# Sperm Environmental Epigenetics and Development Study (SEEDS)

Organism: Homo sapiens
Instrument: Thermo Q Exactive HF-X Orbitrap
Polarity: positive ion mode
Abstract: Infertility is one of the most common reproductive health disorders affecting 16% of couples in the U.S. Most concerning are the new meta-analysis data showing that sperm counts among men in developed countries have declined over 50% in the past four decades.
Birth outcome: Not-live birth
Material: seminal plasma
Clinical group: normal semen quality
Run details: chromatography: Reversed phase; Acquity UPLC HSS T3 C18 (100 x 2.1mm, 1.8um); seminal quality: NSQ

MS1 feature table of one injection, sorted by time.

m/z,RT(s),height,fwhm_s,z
758.7835,479,1.0e6,6,-
758.9839,479,1.0e6,8,-
554.6157,479,1.0e6,8,-
685.6396,479,9.8e5,10,2
560.1149,479,7.6e5,8,-
227.1254,481,5.4e6,5,-
481.2910,481,3.4e6,6,1
231.1542,481,2.8e6,8,2
109.1013,481,2.3e6,6,-
169.0836,481,2.0e6,5,-
599.2972,481,8.1e5,14,-
222.1489,481,7.6e5,8,-
771.6466,482,1.3e7,14,2
617.9198,482,5.6e6,14,-
183.0993,482,1.1e6,8,-
771.8973,484,1.2e7,14,-
617.5185,484,1.2e7,13,-
617.7191,484,1.0e7,14,-
408.2380,484,8.2e6,6,1
771.3962,484,7.7e6,14,1
617.3181,484,6.6e6,14,1
245.1572,484,4.7e6,8,2
363.1776,486,1.4e7,6,-
410.2536,486,7.6e6,6,1
796.2506,486,1.4e6,14,-
458.2207,486,1.4e6,6,-
407.2039,487,1.4e7,5,-
349.2007,487,3.4e6,5,-
331.1902,487,2.7e6,8,-
796.4176,487,1.9e6,16,-
955.2997,487,9.1e5,14,-
118.9793,489,1.3e7,8,-
207.0992,489,9.2e6,6,1
634.5809,489,7.6e6,6,-
440.2642,489,4.5e6,6,1
699.8918,489,2.8e6,8,2
167.1067,489,2.6e6,6,-
635.0812,489,2.3e6,6,-
185.1172,489,1.4e6,10,-
121.1013,489,8.3e5,10,-
634.3309,490,9.5e6,6,2
163.0754,490,2.8e6,6,-
845.4393,490,2.6e6,6,-
754.9804,490,2.0e6,8,-
796.5852,490,1.9e6,17,3
772.2178,490,1.1e6,6,-
797.0867,490,9.8e5,19,-
173.0288,492,2.3e7,25,-
132.9583,492,1.3e7,13,-
480.2592,492,3.3e6,6,-
796.7524,492,2.5e6,19,-
161.0121,492,2.2e6,79,-
700.6458,492,1.7e6,6,-
956.1025,492,1.4e6,14,-
444.3271,492,1.3e6,6,-
955.5006,492,1.2e6,14,1
408.2347,493,1.0e7,5,-
422.2899,493,2.6e6,6,-
717.1170,493,2.0e6,8,2
716.8665,493,1.5e6,13,2
955.9019,493,1.4e6,17,-
955.7011,493,1.3e6,17,-
461.3009,495,7.0e6,5,1
482.2751,495,2.6e6,8,1
665.5763,495,1.7e6,22,-
497.2857,497,5.7e6,5,-
438.2485,497,4.4e6,9,-
456.2590,497,4.1e6,5,-
782.8928,497,3.6e6,6,-
171.0335,497,2.8e6,227,-
626.5154,497,2.3e6,6,-
479.2752,497,2.3e6,5,-
782.6423,497,2.1e6,6,2
163.9766,498,2.2e7,17,-
118.1226,498,2.0e7,17,-
196.0029,498,1.8e7,24,-
175.0257,498,1.9e6,271,-
237.1096,498,1.4e6,6,-
700.8961,498,9.3e5,14,-
319.1513,500,1.1e7,6,1
279.1589,500,1.1e7,6,-
374.1708,500,5.8e6,13,1
261.1483,500,5.1e6,6,-
396.1528,500,4.1e6,11,1
498.2706,500,2.5e6,9,-
480.2591,500,1.5e6,6,-
289.1795,501,1.5e7,5,-
420.2742,501,5.1e6,9,-
452.2641,501,3.1e6,6,-
665.3250,501,1.8e6,19,2
351.2163,501,1.1e6,8,-
132.9583,503,1.4e7,11,-
307.1901,503,9.0e6,5,-
409.2194,503,5.9e6,5,-
333.2058,503,2.6e6,9,-
232.1618,503,2.0e6,10,-
369.2269,503,1.9e6,11,-
315.1952,503,1.2e6,8,-
181.0835,504,3.3e6,6,-
185.1149,504,3.2e6,9,-
172.0326,504,2.4e6,244,-
167.1043,504,1.2e6,8,-
209.1147,504,8.0e5,13,-
103.0754,506,4.2e6,129,-
309.2058,506,1.8e6,6,-
174.0321,506,1.1e6,242,-
789.1524,506,1.0e6,8,-
482.5300,506,1.0e6,19,-
789.4038,506,9.0e5,10,-
503.2499,508,7.4e6,6,-
964.8079,508,7.1e6,5,-
733.0927,508,2.4e6,5,-
454.2796,508,1.8e6,6,-
514.2798,509,1.6e7,5,1
463.3164,509,3.7e6,10,-
422.2533,509,2.6e6,5,-
424.2691,509,1.4e6,11,-
195.0992,511,3.8e6,6,-
443.3191,511,1.0e6,8,-
724.8749,511,9.8e5,11,-
724.6235,511,8.7e5,13,-
170.1175,511,7.8e5,17,-
516.2957,512,1.2e7,6,1
357.1881,512,4.5e6,6,-
281.1746,512,1.7e6,10,-
263.1640,512,1.4e6,14,-
181.0287,512,1.1e6,63,-
811.4244,512,8.5e5,13,-
83.0216,516,1.7e6,85,-
211.1304,516,1.4e6,5,-
173.0288,517,2.4e7,35,-
196.0029,517,1.9e7,16,-
166.9849,517,1.7e7,46,-
376.2480,517,8.6e6,6,-
174.0288,517,1.8e6,326,-
153.0339,517,1.3e6,319,-
409.2195,519,2.1e7,6,-
333.2057,519,7.3e6,6,-
351.2163,519,6.5e6,6,-
315.1952,519,3.3e6,6,-
422.2899,519,2.3e6,6,-
481.2909,519,1.9e6,8,-
297.1847,519,1.2e6,11,-
682.5564,519,9.4e5,11,-
239.1252,520,1.0e6,8,-
229.1410,522,4.8e6,18,1
849.1880,522,2.5e6,6,-
679.5512,522,2.5e6,6,-
161.0121,522,2.3e6,21,-
482.2749,522,1.5e6,6,-
848.9375,522,1.3e6,5,-
679.3513,522,1.3e6,5,-
532.2907,524,4.5e6,10,-
516.2958,524,3.3e6,11,-
684.3643,524,9.9e5,8,-
88.9684,524,8.4e5,136,-
682.7573,524,8.0e5,19,1
684.1637,524,8.0e5,18,-
682.9585,524,7.6e5,19,-
163.1329,525,2.8e6,5,-
422.2898,527,1.9e6,6,-
687.5648,527,1.4e6,10,-
487.2552,527,1.3e6,14,-
687.3638,527,1.0e6,10,-
196.0029,528,2.0e7,14,-
310.2010,528,2.8e6,16,-
858.9533,528,7.8e5,6,2
163.9766,530,2.4e7,30,-
405.1882,530,2.2e6,11,-
365.1954,530,1.4e6,8,-
118.1227,532,2.1e7,13,-
98.9842,532,8.8e6,6,-
505.2656,532,5.5e6,6,-
155.0468,532,3.3e6,5,-
161.0961,532,2.1e6,6,-
127.0155,532,1.2e6,5,-
687.7659,532,1.0e6,10,-
131.0105,532,9.8e5,5,-
687.9667,532,7.5e5,11,-
132.9583,533,1.5e7,30,1
136.9897,533,5.7e6,293,-
378.2636,533,5.3e6,5,-
534.3175,533,2.2e6,10,-
163.0605,535,2.3e6,20,-
273.1670,535,1.2e6,16,-
158.9641,535,9.4e5,96,-
223.0940,535,8.2e5,18,-
461.2644,536,1.7e6,8,-
793.3889,538,2.3e7,6,1
794.1902,538,2.3e7,6,-
349.2006,538,1.4e7,11,1
331.1900,538,8.5e6,11,1
661.8261,538,6.0e6,6,-
232.1618,538,5.4e6,8,-
661.3250,538,4.3e6,8,3
405.1582,538,1.9e6,11,-
189.0373,538,1.5e6,20,-
798.3858,538,1.5e6,5,-
805.1745,538,9.7e5,8,-
163.9766,540,2.3e7,7,-
196.0028,540,2.0e7,7,-
233.0783,540,1.5e7,4,-
345.1669,540,8.9e6,4,1
305.1744,540,4.2e6,4,-
223.1303,540,3.4e6,9,-
213.1096,540,2.5e6,6,-
149.0597,540,2.2e6,4,-
195.0868,540,1.9e6,20,-
191.1042,540,1.5e6,11,-
181.0710,540,1.4e6,18,-
409.1895,541,2.1e7,4,1
281.1898,541,1.4e7,4,-
273.1847,541,1.2e7,4,-
246.1649,541,7.4e6,6,2
425.1619,541,5.2e6,4,-
456.2414,541,3.1e6,7,-
91.0543,541,3.0e6,7,-
131.0856,541,2.5e6,4,-
95.0855,541,2.4e6,7,-
420.2378,541,2.4e6,6,-
257.1357,541,2.2e6,9,-
81.0699,541,2.2e6,7,-
105.0699,541,2.0e6,4,-
133.1012,541,1.3e6,6,-
119.0856,541,1.2e6,4,-
687.5641,541,1.1e6,7,-
93.0699,541,9.4e5,9,-
151.1118,541,8.9e5,9,-
859.2037,541,8.5e5,11,-
687.3633,541,8.2e5,9,-
487.2550,542,2.3e6,4,-
367.2112,542,1.0e6,18,-
407.2665,542,9.7e5,12,2
516.2957,544,2.6e6,6,-
163.9766,545,2.4e7,9,-
211.0940,545,2.2e7,5,1
166.9849,545,2.1e7,29,-
196.0029,545,2.0e7,22,-
132.9583,545,1.6e7,29,-
217.1434,545,5.1e6,5,-
129.0303,545,4.3e6,107,-
203.1277,545,2.4e6,5,-
83.0855,545,2.1e6,45,-
125.0962,545,1.8e6,9,-
259.0851,545,1.8e6,5,-
101.0961,545,1.8e6,101,-
300.2167,545,1.3e6,6,-
157.1223,545,8.7e5,8,-
859.7064,545,7.6e5,20,-
173.0288,547,2.2e7,29,-
156.9528,547,8.8e5,80,-
118.1226,548,2.2e7,32,-
741.3587,548,6.8e6,6,2
741.1081,548,4.4e6,6,2
409.2195,548,2.2e6,6,-
440.2101,548,9.9e5,9,-
463.3166,550,1.4e7,5,-
245.1535,550,1.5e6,10,-
321.1670,550,1.2e6,9,-
305.1746,552,2.1e7,6,-
287.1640,552,5.2e6,9,-
323.1852,552,2.0e6,8,-
241.1586,552,1.0e6,7,-
283.2054,554,2.3e7,4,-
261.1847,554,1.0e7,4,1
409.1671,554,6.4e6,7,-
145.1012,554,6.1e6,6,-
91.0543,554,5.8e6,6,-
131.0856,554,4.4e6,6,-
105.0699,554,4.3e6,6,-
259.1691,554,3.5e6,6,-
185.1325,554,3.3e6,7,-
159.1169,554,3.1e6,4,-
107.0856,554,3.0e6,6,-
219.1379,554,2.9e6,4,-
117.0699,554,2.2e6,6,-
129.0699,554,2.1e6,6,-
173.1325,554,2.1e6,7,-
195.1379,554,2.0e6,7,-
193.1224,554,1.8e6,4,-
147.1169,554,1.8e6,8,-
171.1168,554,1.7e6,4,-
94.0414,554,1.6e6,7,-
93.0699,554,1.5e6,11,-
133.1012,554,1.5e6,4,-
235.1302,554,1.5e6,13,-
472.2669,554,1.5e6,23,-
203.1430,554,1.5e6,7,-
157.1012,554,1.4e6,11,-
199.1481,554,1.3e6,8,-
514.2802,554,1.2e6,7,-
128.0621,554,1.2e6,11,-
109.0649,554,1.2e6,6,-
462.2486,554,1.2e6,7,-
463.2803,554,8.5e5,7,-
237.1477,554,8.2e5,4,-
310.2010,556,1.5e7,4,-
405.1881,556,4.0e6,5,-
119.0856,556,2.5e6,11,-
183.1168,556,1.2e6,8,-
115.0754,556,9.3e5,11,-
187.1329,557,2.5e7,7,1
109.1013,557,2.3e7,7,1
389.1932,557,1.3e7,27,1
243.0903,557,6.8e6,6,-
155.1067,557,6.0e6,7,-
331.1901,557,5.2e6,7,1
259.0625,557,5.0e6,7,-
217.0471,557,4.4e6,4,-
313.1796,557,3.3e6,11,1
173.1173,557,3.2e6,7,-
213.1096,557,3.1e6,7,-
163.0390,557,2.2e6,6,-
237.1096,557,2.2e6,7,-
127.1118,557,2.2e6,8,-
290.0808,557,2.1e6,7,-
258.0548,557,2.0e6,7,-
172.1332,557,1.9e6,7,-
209.1147,557,1.9e6,7,-
137.0962,557,1.7e6,8,-
405.1583,557,1.7e6,13,-
261.0630,557,1.6e6,6,-
217.0810,557,1.5e6,4,-
190.1437,557,9.5e5,6,-
163.9766,558,2.4e7,13,-
355.0632,558,1.2e7,6,-
465.3323,558,1.1e7,4,-
295.1691,558,1.3e6,8,-
407.1739,560,2.0e7,4,1
347.1827,560,1.9e7,7,1
785.1689,560,1.1e7,4,2
785.4196,560,1.1e7,4,-
289.1796,560,8.2e6,6,-
423.1464,560,7.8e6,4,-
271.1691,560,6.8e6,6,1
784.9181,560,6.4e6,4,-
279.1742,560,6.2e6,4,-
413.1908,560,5.9e6,4,-
273.1847,560,4.5e6,4,-
243.1743,560,4.4e6,7,-
287.2003,560,4.1e6,4,-
225.1637,560,3.6e6,7,-
404.1280,560,3.5e6,4,-
95.0856,560,3.4e6,6,-
255.1742,560,3.0e6,4,-
269.1898,560,2.9e6,4,-
163.0754,560,1.8e6,6,-
149.0105,560,1.6e6,20,-
187.1118,560,1.5e6,7,-
422.2536,560,8.1e5,10,-
307.1902,561,1.4e7,6,-
452.3005,561,9.5e6,6,1
464.3006,561,5.2e6,6,1
482.3112,561,4.5e6,6,1
474.2826,561,1.8e6,6,-
434.2536,561,7.7e5,7,-
229.1409,563,4.8e6,4,-
450.2848,564,2.2e7,6,1
134.9965,564,7.8e6,13,-
163.9875,564,6.0e6,105,-
181.0383,564,5.2e6,107,-
121.9873,564,3.2e6,94,-
164.9804,564,1.3e6,297,-
241.9538,564,7.8e5,304,-
496.2693,566,6.2e6,6,1
247.1727,566,2.6e6,4,-
385.2194,566,9.2e5,21,-
160.9532,566,7.6e5,343,-
166.9848,567,2.0e7,6,-
132.9583,567,1.5e7,6,-
649.5302,567,1.8e6,10,-
409.2192,567,1.1e6,15,-
197.0062,567,9.6e5,136,-
650.1325,567,7.6e5,10,-
868.7765,569,5.6e6,4,3
807.7908,569,2.8e6,9,-
807.9907,569,2.3e6,7,-
811.6614,569,1.9e6,15,-
232.1618,569,1.7e6,5,-
649.7316,569,1.7e6,13,-
649.9322,569,1.1e6,13,-
465.3321,570,7.7e6,5,-
371.1825,570,2.3e6,7,-
649.3288,570,1.5e6,12,-
213.1273,571,2.0e7,7,-
269.1897,571,2.0e7,7,-
263.2003,571,1.9e7,6,1
255.1741,571,1.9e7,7,-
243.1742,571,1.8e7,5,-
131.0856,571,1.5e7,5,-
423.1461,571,1.4e7,6,-
203.1065,571,1.2e7,8,-
347.2214,571,1.2e7,8,-
225.1636,571,1.2e7,7,-
129.0699,571,1.1e7,5,-
97.8004,571,1.1e7,7,-
201.1273,571,1.1e7,8,1
95.0855,571,1.0e7,6,-
207.1015,571,1.0e7,7,-
173.0961,571,1.0e7,7,-
